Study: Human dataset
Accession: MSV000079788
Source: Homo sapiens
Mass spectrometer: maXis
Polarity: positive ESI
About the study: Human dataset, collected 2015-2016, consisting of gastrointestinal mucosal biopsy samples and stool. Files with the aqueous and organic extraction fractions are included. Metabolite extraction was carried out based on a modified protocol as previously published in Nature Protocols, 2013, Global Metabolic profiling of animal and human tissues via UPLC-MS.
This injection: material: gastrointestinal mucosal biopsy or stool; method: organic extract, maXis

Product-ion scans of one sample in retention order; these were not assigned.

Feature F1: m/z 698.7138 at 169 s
133.056 28
186.118 26
200.095 18
201.117 23
213.080 54
230.107 100
231.090 24
231.107 33
259.088 28
343.191 24

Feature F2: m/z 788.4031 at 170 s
169.129 31
197.122 33
242.142 56
272.152 100
370.195 61
419.214 41
472.241 28
489.267 43
517.259 77
518.263 29

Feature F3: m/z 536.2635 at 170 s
120.077 63
181.091 17
206.091 45
230.143 18
248.153 29
251.114 100
252.118 22
279.108 44
446.246 43
447.247 18

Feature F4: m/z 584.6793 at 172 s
129.064 20
129.100 24
147.111 22
155.080 37
197.126 73
214.152 23
215.137 100
218.147 22
225.120 21
284.120 58

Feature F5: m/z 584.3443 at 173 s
147.109 32
197.129 64
201.121 50
214.151 36
215.137 65
218.148 30
225.120 31
229.150 100
243.131 27
284.123 55

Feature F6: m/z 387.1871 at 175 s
110.067 16
123.039 20
138.062 19
179.097 13
183.058 51
195.093 20
197.073 19
255.113 100
256.117 19
355.162 15

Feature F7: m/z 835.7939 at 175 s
118.084 33
186.080 31
189.118 44
212.097 100
242.143 37
299.162 50
317.175 28
325.177 58
453.232 44
641.336 28

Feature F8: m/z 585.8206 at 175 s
129.097 21
157.092 16
173.122 29
187.100 20
201.118 26
229.148 100
230.150 20
243.105 24
254.176 17
368.226 19

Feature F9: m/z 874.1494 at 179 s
118.084 27
129.101 22
189.119 24
200.100 36
212.101 100
245.072 20
280.163 30
299.167 28
325.182 65
374.112 30

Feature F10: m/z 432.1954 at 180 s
95.057 9
98.975 9
114.090 12
129.097 10
167.083 100
168.087 14
188.143 12
198.091 9
217.129 9
409.689 10

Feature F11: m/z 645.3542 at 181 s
120.081 18
186.081 20
225.122 22
229.150 100
230.152 18
244.159 20
245.070 17
255.113 25
370.163 17
645.351 42

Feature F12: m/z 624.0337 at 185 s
477.988 4
540.005 11
558.017 4
622.029 100
